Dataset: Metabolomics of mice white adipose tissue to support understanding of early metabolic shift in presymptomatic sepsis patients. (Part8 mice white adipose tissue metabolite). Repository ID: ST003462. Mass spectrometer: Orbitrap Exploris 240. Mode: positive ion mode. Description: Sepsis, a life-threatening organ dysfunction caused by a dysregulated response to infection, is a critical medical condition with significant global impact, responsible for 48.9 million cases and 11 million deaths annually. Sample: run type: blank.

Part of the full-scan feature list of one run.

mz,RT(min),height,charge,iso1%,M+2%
337.272,12.90,8.4e4,-,-,-
279.232,12.90,7.2e4,-,-,-
551.345,12.90,7.0e4,-,-,-
309.241,12.90,5.8e4,-,-,-
469.296,12.91,9.2e4,-,-,-
230.183,12.91,7.1e4,-,-,-
125.107,12.91,6.4e4,-,-,-
318.264,12.91,6.2e4,-,-,-
804.488,12.91,5.6e4,-,-,-
628.382,12.91,5.2e4,-,-,-
452.395,12.92,2.9e5,1,29,-
587.868,12.92,6.9e4,-,-,-
121.954,12.92,6.5e4,-,-,-
193.159,12.92,6.4e4,-,-,-
447.282,12.92,5.5e4,-,-,-
196.126,12.92,5.3e4,-,-,-
304.261,12.93,2.9e5,-,-,-
408.368,12.93,1.4e5,-,-,-
213.185,12.93,8.5e4,-,-,-
272.258,12.93,8.3e4,-,-,-
522.597,12.93,7.6e4,-,-,-
265.253,12.93,6.6e4,-,-,-
268.227,12.93,5.6e4,-,-,-
672.525,12.94,1.2e5,-,-,-
760.464,12.94,6.1e4,-,-,-
391.342,12.94,6.0e4,-,-,-
143.107,12.94,5.8e4,-,-,-
546.489,12.94,5.7e4,-,-,-
384.838,12.94,5.4e4,-,-,-
448.350,12.94,5.1e4,-,-,-
670.233,12.94,5.1e4,-,-,-
521.829,12.96,7.4e4,-,-,-
237.185,12.96,7.2e4,-,-,-
243.195,12.96,6.3e4,-,-,-
207.174,12.96,6.1e4,-,-,-
595.372,12.97,9.1e4,-,-,-
154.123,12.97,7.3e4,-,-,-
521.773,12.97,5.7e4,-,-,-
267.231,12.97,5.5e4,-,-,-
88.022,12.97,5.5e4,-,-,-
202.144,12.97,5.4e4,-,-,-
189.112,12.98,9.1e4,-,-,-
245.051,12.98,7.4e4,-,-,-
313.310,12.98,6.8e4,-,-,-
716.437,12.98,6.3e4,-,-,-
315.253,12.99,6.7e4,-,-,-
287.149,12.99,6.5e4,-,-,-
125.107,13.00,6.6e4,-,-,-
187.096,13.00,6.4e4,-,-,-
246.178,13.00,6.2e4,-,-,-
257.248,13.01,1.0e5,-,-,-
701.410,13.01,8.3e4,-,-,-
200.165,13.01,8.1e4,-,-,-
127.112,13.01,7.5e4,-,-,-
229.143,13.01,7.4e4,-,-,-
184.133,13.01,7.3e4,-,-,-
215.126,13.01,7.0e4,-,-,-
73.969,13.01,6.9e4,-,-,-
359.243,13.01,6.7e4,-,-,-
629.503,13.01,6.7e4,-,-,-
103.075,13.01,6.7e4,-,-,-
148.977,13.01,5.4e4,-,-,-
374.307,13.02,1.5e5,-,-,-
379.263,13.02,1.2e5,-,-,-
388.323,13.02,9.6e4,-,-,-
143.070,13.02,7.8e4,-,-,-
328.012,13.02,7.7e4,-,-,-
423.275,13.02,7.2e4,-,-,-
343.296,13.02,7.1e4,-,-,-
477.301,13.02,6.3e4,-,-,-
357.281,13.02,6.1e4,-,-,-
551.345,13.02,6.1e4,-,-,-
268.227,13.02,5.8e4,-,-,-
362.327,13.03,2.7e5,-,-,-
239.237,13.03,2.3e5,-,-,-
115.039,13.03,1.4e5,-,-,-
683.544,13.03,1.4e5,-,-,-
230.890,13.03,7.5e4,-,-,-
88.087,13.03,6.2e4,-,-,-
225.185,13.03,6.2e4,-,-,-
596.509,13.03,5.0e4,-,-,-
106.086,13.04,6.2e4,-,-,-
579.361,13.05,8.7e4,-,-,-
760.580,13.05,7.0e4,-,-,-
518.813,13.05,5.6e4,-,-,-
135.969,13.05,5.6e4,-,-,-
584.473,13.06,2.3e5,1,36,-
287.269,13.06,6.5e4,-,-,-
431.777,13.06,6.4e4,-,-,-
511.327,13.06,5.8e4,-,-,-
215.164,13.06,5.6e4,-,-,-
661.410,13.06,5.2e4,-,-,-
270.279,13.08,1.4e5,-,-,-
246.243,13.08,6.0e4,-,-,-
142.086,13.08,5.5e4,-,-,-
804.490,13.09,7.2e4,-,-,-
538.539,13.09,6.3e4,-,-,-
285.206,13.09,6.0e4,-,-,-
267.268,13.09,5.6e4,-,-,-
267.158,13.09,5.4e4,-,-,-
